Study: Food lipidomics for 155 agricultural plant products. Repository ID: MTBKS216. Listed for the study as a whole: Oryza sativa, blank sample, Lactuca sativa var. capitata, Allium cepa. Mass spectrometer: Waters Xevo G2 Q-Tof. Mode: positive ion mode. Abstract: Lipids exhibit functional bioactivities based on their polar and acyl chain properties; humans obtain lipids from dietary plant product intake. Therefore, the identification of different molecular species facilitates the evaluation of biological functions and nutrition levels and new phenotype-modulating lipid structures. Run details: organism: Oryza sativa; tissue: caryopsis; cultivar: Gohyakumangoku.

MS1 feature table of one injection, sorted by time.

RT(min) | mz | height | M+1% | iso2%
7.23 | 878.774 | 6.3e2 | - | -
7.23 | 413.267 | 6.1e2 | - | -
7.25 | 171.151 | 1.0e3 | - | -
7.26 | 399.345 | 1.5e3 | - | -
7.26 | 938.730 | 1.4e3 | - | -
7.26 | 836.735 | 1.2e3 | - | -
7.26 | 867.702 | 9.6e2 | - | -
7.26 | 420.324 | 9.2e2 | - | -
7.26 | 930.815 | 8.1e2 | - | -
7.26 | 201.110 | 7.1e2 | - | -
7.27 | 444.406 | 9.2e2 | - | -
7.27 | 904.785 | 6.9e2 | - | -
7.28 | 727.617 | 1.3e3 | - | -
7.28 | 115.081 | 8.2e2 | - | -
7.29 | 955.798 | 1.4e3 | - | -
7.29 | 930.828 | 1.2e3 | - | -
7.29 | 129.099 | 1.1e3 | - | -
7.29 | 882.767 | 9.2e2 | - | -
7.29 | 371.309 | 7.3e2 | - | -
7.30 | 193.142 | 1.4e3 | - | -
7.30 | 420.317 | 1.2e3 | - | -
7.30 | 929.786 | 1.0e3 | - | -
7.30 | 724.660 | 8.5e2 | - | -
7.30 | 449.330 | 6.2e2 | - | -
7.30 | 167.035 | 5.9e2 | - | -
7.31 | 393.290 | 6.8e2 | - | -
7.32 | 251.185 | 1.8e3 | - | -
7.32 | 1010.819 | 1.6e3 | - | -
7.32 | 728.633 | 1.0e3 | - | -
7.32 | 173.080 | 6.5e2 | - | -
7.34 | 188.957 | 1.4e3 | - | -
7.34 | 817.622 | 9.8e2 | - | -
7.34 | 902.537 | 8.7e2 | - | -
7.34 | 269.254 | 7.0e2 | - | -
7.34 | 824.748 | 6.9e2 | - | -
7.34 | 123.082 | 6.8e2 | - | -
7.35 | 933.813 | 9.0e2 | 70 | -
7.35 | 716.515 | 7.0e2 | - | -
7.35 | 795.608 | 6.5e2 | - | -
7.36 | 903.525 | 1.6e3 | 43 | -
7.36 | 817.606 | 1.5e3 | 52 | -
7.36 | 815.647 | 9.0e2 | - | -
7.36 | 833.584 | 7.9e2 | - | -
7.36 | 167.106 | 7.4e2 | - | -
7.37 | 151.097 | 1.1e3 | - | -
7.37 | 211.132 | 1.0e3 | - | -
7.37 | 939.745 | 6.2e2 | - | -
7.38 | 227.128 | 1.5e3 | - | -
7.38 | 338.343 | 1.1e3 | - | -
7.38 | 840.667 | 9.1e2 | - | -
7.38 | 942.801 | 8.9e2 | 88 | -
7.38 | 913.749 | 8.5e2 | - | -
7.38 | 213.108 | 7.9e2 | - | -
7.38 | 213.152 | 7.6e2 | - | -
7.38 | 1036.813 | 7.3e2 | - | -
7.38 | 253.142 | 6.8e2 | - | -
7.38 | 237.170 | 6.2e2 | - | -
7.38 | 111.091 | 6.2e2 | - | -
7.38 | 898.772 | 6.0e2 | - | -
7.38 | 815.685 | 1.1e3 | - | -
7.38 | 945.802 | 1.1e3 | - | -
7.38 | 195.137 | 7.4e2 | - | -
7.40 | 866.775 | 1.8e3 | - | -
7.40 | 427.386 | 1.1e3 | - | -
7.40 | 923.776 | 9.8e2 | - | -
7.40 | 393.284 | 9.1e2 | - | -
7.40 | 205.085 | 8.2e2 | - | -
7.40 | 738.661 | 8.2e2 | - | -
7.40 | 255.158 | 7.2e2 | - | -
7.42 | 897.749 | 1.1e3 | - | -
7.42 | 155.107 | 1.1e3 | - | -
7.42 | 960.839 | 6.0e2 | - | -
7.42 | 396.373 | 5.9e2 | - | -
7.44 | 371.316 | 6.7e2 | - | -
7.46 | 909.685 | 1.8e3 | 27 | -
7.46 | 897.765 | 1.6e3 | - | -
7.46 | 863.744 | 1.4e3 | - | -
7.46 | 902.786 | 9.7e2 | - | -
7.46 | 943.821 | 7.6e2 | - | -
7.46 | 932.807 | 6.7e2 | - | -
7.47 | 171.148 | 1.1e3 | - | -
7.47 | 395.368 | 7.3e2 | - | -
7.47 | 959.826 | 6.0e2 | - | -
7.48 | 935.710 | 1.7e3 | 70 | -
7.48 | 838.733 | 7.3e2 | - | -
7.50 | 137.096 | 6.7e2 | - | -
7.50 | 959.806 | 6.0e2 | - | -
7.51 | 928.798 | 1.6e3 | - | -
7.51 | 944.757 | 1.3e3 | - | -
7.51 | 399.348 | 1.0e3 | - | -
7.51 | 449.335 | 6.5e2 | - | -
7.52 | 880.775 | 1.5e3 | - | -
7.52 | 921.779 | 9.0e2 | - | -
7.52 | 921.731 | 8.1e2 | - | -
7.52 | 957.838 | 6.4e2 | - | -
7.52 | 213.113 | 6.4e2 | - | -
7.53 | 183.102 | 1.0e3 | - | -
7.53 | 898.805 | 9.4e2 | - | -
7.53 | 986.818 | 8.2e2 | - | -
7.53 | 141.092 | 6.6e2 | - | -
